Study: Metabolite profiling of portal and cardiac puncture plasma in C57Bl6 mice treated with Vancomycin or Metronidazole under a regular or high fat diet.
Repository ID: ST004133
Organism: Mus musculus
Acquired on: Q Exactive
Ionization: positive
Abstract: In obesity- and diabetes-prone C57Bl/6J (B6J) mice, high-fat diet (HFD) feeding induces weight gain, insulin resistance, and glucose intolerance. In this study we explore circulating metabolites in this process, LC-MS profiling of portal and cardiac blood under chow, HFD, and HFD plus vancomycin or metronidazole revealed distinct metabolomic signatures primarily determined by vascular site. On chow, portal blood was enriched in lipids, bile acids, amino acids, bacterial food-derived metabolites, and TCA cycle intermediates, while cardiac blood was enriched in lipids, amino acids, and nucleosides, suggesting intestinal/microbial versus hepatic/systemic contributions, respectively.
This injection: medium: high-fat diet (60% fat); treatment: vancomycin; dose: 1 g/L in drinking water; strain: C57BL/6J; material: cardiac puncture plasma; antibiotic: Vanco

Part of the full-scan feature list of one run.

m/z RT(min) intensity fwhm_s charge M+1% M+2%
347.219 1.94 1.0e6 2 1 25 -
167.106 1.94 6.2e5 7 - - -
76.384 1.94 5.8e5 2 - - -
258.058 1.94 5.6e5 2 - - -
288.215 1.94 4.9e5 3 - - -
232.042 1.94 4.7e5 2 - - -
287.194 1.94 4.5e5 2 - - -
200.163 1.94 3.9e5 2 - - -
244.225 1.94 3.0e5 2 - - -
76.383 1.94 2.9e5 3 - - -
115.075 1.94 2.9e5 2 - - -
394.219 1.94 2.7e5 2 - - -
242.173 1.94 2.7e5 2 - - -
230.173 1.94 2.7e5 2 - - -
84.080 1.94 2.4e5 2 - - -
230.046 1.94 2.4e5 2 - - -
265.080 1.94 2.3e5 3 - - -
143.106 1.94 2.3e5 2 - - -
186.148 1.94 2.3e5 4 - - -
247.053 1.94 2.2e5 1 - - -
156.101 1.94 2.1e5 1 - - -
279.230 1.94 2.0e5 1 - - -
390.135 1.94 1.9e5 2 - - -
252.142 1.94 1.8e5 2 - - -
128.106 1.94 1.8e5 4 - - -
246.058 1.94 1.3e6 1 - - -
71.085 1.94 7.9e5 3 - - -
131.533 1.94 7.9e5 3 - - -
300.199 1.94 6.0e5 17 - - -
172.132 1.94 5.0e5 5 - - -
132.530 1.94 3.9e5 2 - - -
274.199 1.94 3.6e5 4 - - -
212.163 1.94 3.2e5 2 - - -
112.017 1.94 2.5e5 4 - - -
417.182 1.94 1.9e5 2 - - -
332.329 1.95 3.4e5 4 - - -
174.956 1.95 2.7e5 1 - - -
196.104 1.95 1.9e5 3 - - -
158.026 1.95 1.3e6 5 - - -
304.297 1.95 4.6e5 5 - - -
249.031 1.95 1.8e5 1 - - -
683.127 1.96 5.1e5 4 - - -
269.184 1.96 3.8e5 5 - - -
262.178 1.96 3.4e5 6 - - -
684.118 1.96 2.3e5 2 1 56 -
682.121 1.96 4.9e5 4 - - -
73.064 1.96 1.7e5 4 - - -
105.090 1.97 4.0e5 4 - - -
224.184 1.97 3.4e5 4 - - -
207.158 1.98 1.9e6 5 1 12 -
286.210 1.98 5.9e5 5 1 16 -
140.999 1.98 4.6e5 6 - - -
131.106 1.98 3.0e5 4 - - -
130.049 1.98 2.8e5 5 - - -
165.075 1.98 2.3e5 4 - - -
244.062 1.98 1.1e6 4 1 10 -
83.060 1.98 8.8e5 4 - - -
232.068 1.98 5.2e5 7 - - -
219.021 1.98 4.7e5 4 - - -
140.106 1.98 4.2e5 10 - - -
283.173 1.98 4.0e5 8 1 21 -
87.080 1.98 4.0e5 4 - - -
206.065 1.98 3.9e5 4 - - -
182.018 1.98 2.8e5 4 - - -
344.225 1.98 2.8e5 12 - - -
461.855 1.98 2.0e5 3 - - -
131.117 1.98 1.9e5 4 - - -
113.034 1.98 1.7e5 4 - - -
274.076 1.98 1.5e6 9 1 10 -
145.060 1.98 2.6e5 4 - - -
189.063 1.99 2.2e5 5 - - -
389.053 1.99 1.7e5 6 - - -
217.055 2.00 5.0e5 12 - - -
250.054 2.00 3.1e5 6 - - -
133.085 2.00 1.9e5 12 - - -
74.096 2.00 2.2e6 2 - - -
179.039 2.00 4.0e5 8 - - -
391.050 2.00 3.1e5 9 - - -
713.060 2.01 1.6e6 9 1 9 70
338.047 2.01 1.4e6 8 - - -
711.063 2.01 1.3e6 9 1 10 -
340.045 2.01 1.0e6 9 - - -
446.051 2.01 8.7e5 9 - - -
444.054 2.01 8.7e5 9 - - -
336.050 2.01 7.2e5 9 - - -
709.066 2.01 6.2e5 9 1 10 -
499.054 2.01 6.1e5 8 - - -
342.042 2.01 4.6e5 8 - - -
177.042 2.01 4.5e5 7 - - -
287.042 2.01 3.2e5 7 - - -
442.056 2.01 3.1e5 8 - - -
223.987 2.01 2.3e5 15 - - -
276.128 2.01 1.9e5 8 - - -
448.048 2.01 5.3e5 9 - - -
79.021 2.01 4.6e5 29 - - -
283.048 2.01 3.0e5 8 - - -
503.048 2.01 2.5e5 5 - - -
450.045 2.01 1.9e5 8 - - -
717.055 2.02 6.3e5 9 1 11 51
174.050 2.02 5.1e5 12 - - -
285.045 2.02 4.9e5 7 - - -
501.051 2.02 4.8e5 8 - - -
497.057 2.02 4.7e5 8 - - -
393.047 2.02 3.0e5 6 - - -
74.096 2.03 2.5e6 2 1 6 -
102.127 2.03 4.9e5 11 - - -
232.153 2.04 1.4e6 7 1 13 -
460.266 2.04 4.8e5 12 - - -
85.039 2.04 2.4e5 15 - - -
171.064 2.04 1.9e5 22 - - -
318.225 2.04 1.8e5 10 - - -
130.060 2.06 5.4e5 16 - - -
111.020 2.07 4.5e5 1 - - -
131.533 2.07 4.4e5 1 - - -
184.985 2.07 4.0e5 11 - - -
132.530 2.07 2.0e5 2 - - -
86.096 2.07 5.5e5 1 - - -
478.194 2.08 2.6e5 8 1 37 -
369.349 2.09 1.2e6 16 1 29 -
690.612 2.10 1.8e5 6 - - -
240.179 2.10 1.7e5 12 - - -
144.981 2.10 3.1e5 1 - - -
146.979 2.10 2.2e5 1 - - -
250.986 2.13 3.0e5 18 - - -
206.080 2.15 2.3e5 6 - - -
624.442 2.19 3.3e5 6 1 46 -
74.096 2.23 8.5e5 3 - - -
283.188 2.23 2.2e5 16 - - -
271.152 2.24 2.4e6 6 1 16 -
289.162 2.24 5.2e5 8 1 18 -
269.173 2.24 4.2e5 11 1 19 -
333.188 2.24 4.2e5 6 1 17 -
253.141 2.24 3.9e5 6 1 19 -
206.101 2.24 2.8e5 21 - - -
306.188 2.25 2.5e5 10 - - -
144.981 2.25 5.4e5 1 - - -
146.979 2.25 3.3e5 1 - - -
112.075 2.27 1.8e5 7 - - -
336.235 2.28 1.3e6 4 - - -
371.121 2.28 4.1e5 4 - - -
313.160 2.28 1.9e6 4 1 17 -
372.124 2.29 1.5e6 6 1 18 -
253.118 2.29 5.3e5 5 - - -
389.151 2.29 2.0e5 5 - - -
203.090 2.29 2.8e6 5 1 10 -
220.116 2.29 2.1e6 7 1 9 -
380.334 2.29 3.2e5 2 1 24 -
226.106 2.29 2.8e5 4 - - -
121.064 2.29 2.8e5 3 - - -
337.239 2.29 2.1e5 4 - - -
234.132 2.30 1.2e6 3 1 10 -
188.099 2.30 9.9e5 4 - - -
149.059 2.30 4.4e5 4 - - -
186.083 2.30 3.2e5 7 - - -
173.080 2.30 2.2e6 2 1 9 -
155.069 2.30 1.4e6 2 1 11 -
141.054 2.30 5.0e5 3 - - -
181.085 2.30 3.3e5 4 - - -
373.137 2.30 2.7e5 2 1 26 -
344.093 2.30 2.3e5 2 - - -
277.162 2.30 1.6e6 2 1 18 -
137.059 2.30 1.3e6 2 1 7 -
315.131 2.30 8.4e5 3 1 23 -
299.144 2.30 4.5e5 3 - - -
113.059 2.30 4.0e5 3 - - -
172.169 2.30 3.2e5 2 - - -
127.075 2.30 3.1e5 3 - - -
459.255 2.30 2.6e5 2 - - -
152.070 2.30 2.4e5 6 - - -
489.206 2.30 2.2e5 3 - - -
205.106 2.30 1.9e5 5 - - -
211.168 2.31 1.7e6 2 1 14 -
173.116 2.31 1.7e6 3 1 12 -
141.090 2.31 1.5e6 6 1 8 -
193.158 2.31 1.3e6 2 1 14 -
225.111 2.31 1.0e6 3 1 12 22
159.064 2.31 1.0e6 3 1 14 -
256.225 2.31 7.2e5 2 1 19 -
261.131 2.31 7.2e5 3 - - -
95.085 2.31 6.0e5 3 - - -
334.145 2.31 5.9e5 6 1 15 -
137.095 2.31 4.7e5 4 - - -
209.116 2.31 4.4e5 4 - - -
81.069 2.31 3.8e5 4 - - -
118.064 2.31 3.4e5 8 - - -
190.143 2.31 3.3e5 3 - - -
258.204 2.31 3.2e5 2 - - -
278.158 2.31 2.9e5 3 - - -
163.074 2.31 2.7e5 3 - - -
363.152 2.31 2.5e5 2 - - -
360.161 2.31 2.1e5 2 - - -
441.245 2.31 2.0e5 3 - - -
105.069 2.31 2.0e5 5 - - -
386.140 2.31 1.9e5 2 - - -
155.106 2.31 1.3e6 3 1 10 -
273.251 2.31 9.5e5 2 1 15 -
175.147 2.31 6.4e5 2 1 15 -
105.090 2.31 5.3e5 3 - - -
166.085 2.31 5.1e5 2 - - -
328.318 2.31 3.3e5 2 - - -
